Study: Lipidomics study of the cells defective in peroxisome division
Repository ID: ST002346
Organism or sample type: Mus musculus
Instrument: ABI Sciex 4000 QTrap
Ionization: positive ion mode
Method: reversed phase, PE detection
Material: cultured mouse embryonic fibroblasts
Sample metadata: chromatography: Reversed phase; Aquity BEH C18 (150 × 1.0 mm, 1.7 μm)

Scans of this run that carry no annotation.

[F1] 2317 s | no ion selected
748.10 <25%>, 748.40 <25%>, 748.60 <100%>, 748.80 <50%>, 749.20 <50%>, 749.70 <25%>, 796.30 <25%>, 1078.00 <25%>

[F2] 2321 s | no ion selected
453.80 <20%>, 722.43 <40%>, 722.79 <60%>, 723.06 <60%>, 723.30 <60%>, 723.60 <100%>, 723.88 <80%>, 724.07 <60%>, 724.40 <60%>, 724.60 <100%>

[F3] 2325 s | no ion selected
748.20 <50%>, 748.55 <25%>, 748.62 <50%>, 748.95 <25%>, 749.44 <75%>, 750.07 <100%>, 750.30 <25%>, 750.50 <25%>, 751.10 <25%>, 751.90 <25%>

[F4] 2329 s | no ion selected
701.00 <100%>, 722.60 <100%>, 722.85 <100%>, 723.10 <100%>, 724.20 <100%>, 724.50 <100%>

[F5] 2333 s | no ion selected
445.20 <33%>, 623.30 <33%>, 748.40 <100%>, 749.10 <33%>, 749.30 <33%>, 749.60 <33%>, 750.20 <33%>, 750.70 <33%>

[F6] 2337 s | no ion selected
453.60 <100%>, 454.00 <100%>, 722.80 <100%>, 723.50 <100%>, 723.80 <100%>, 749.10 <100%>

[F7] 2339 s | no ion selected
829.50 <100%>, 1020.20 <100%>

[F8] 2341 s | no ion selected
749.00 <100%>, 749.50 <100%>, 749.80 <100%>, 752.10 <100%>, 904.50 <100%>, 1039.20 <100%>

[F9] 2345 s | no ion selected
453.10 <100%>, 454.50 <50%>, 514.30 <50%>

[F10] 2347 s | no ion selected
466.20 <100%>

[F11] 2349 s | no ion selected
749.10 <100%>, 750.10 <100%>, 863.90 <100%>

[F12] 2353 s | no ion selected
453.80 <50%>, 513.50 <50%>, 514.10 <50%>, 651.50 <100%>, 864.30 <50%>, 1056.90 <50%>

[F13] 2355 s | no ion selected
410.10 <100%>, 663.30 <100%>, 777.40 <100%>, 850.00 <100%>

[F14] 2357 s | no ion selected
750.30 <100%>, 751.20 <100%>, 915.70 <100%>, 1015.60 <100%>

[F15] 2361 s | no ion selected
855.10 <100%>, 906.30 <100%>, 934.50 <100%>, 1028.20 <100%>

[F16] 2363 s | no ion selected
546.90 <50%>, 805.00 <50%>, 831.60 <50%>, 861.20 <100%>

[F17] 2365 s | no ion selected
521.70 <100%>, 623.30 <100%>, 751.10 <100%>, 778.40 <100%>, 1132.80 <100%>

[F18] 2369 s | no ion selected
453.90 <100%>, 748.50 <100%>, 749.50 <100%>, 750.80 <100%>, 793.90 <100%>, 888.50 <100%>

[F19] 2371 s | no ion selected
411.00 <100%>, 683.50 <100%>, 786.70 <100%>, 832.60 <100%>

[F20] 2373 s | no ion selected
748.40 <100%>, 750.55 <50%>, 764.60 <50%>

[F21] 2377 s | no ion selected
674.60 <100%>, 748.90 <100%>, 805.40 <100%>

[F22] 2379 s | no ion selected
832.10 <100%>, 1101.50 <100%>

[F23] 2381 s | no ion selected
445.30 <100%>

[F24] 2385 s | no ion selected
514.30 <100%>, 652.10 <100%>, 737.50 <100%>, 1043.80 <100%>, 1046.60 <100%>

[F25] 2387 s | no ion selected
788.20 <50%>, 941.60 <100%>, 992.60 <50%>

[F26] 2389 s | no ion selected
485.20 <100%>, 910.40 <100%>

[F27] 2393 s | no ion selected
454.10 <50%>, 468.80 <100%>, 761.90 <50%>, 797.10 <50%>

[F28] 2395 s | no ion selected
998.60 <100%>, 1025.80 <100%>

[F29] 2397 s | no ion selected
407.20 <50%>, 774.20 <100%>, 775.00 <100%>, 775.20 <50%>, 775.47 <100%>, 776.20 <100%>, 776.50 <50%>, 777.90 <50%>, 778.20 <50%>, 820.80 <100%>

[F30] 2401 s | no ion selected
700.30 <25%>, 748.40 <50%>, 748.71 <75%>, 749.06 <75%>, 749.30 <50%>, 749.60 <100%>, 749.84 <50%>, 750.10 <38%>, 750.37 <62%>, 750.66 <38%>
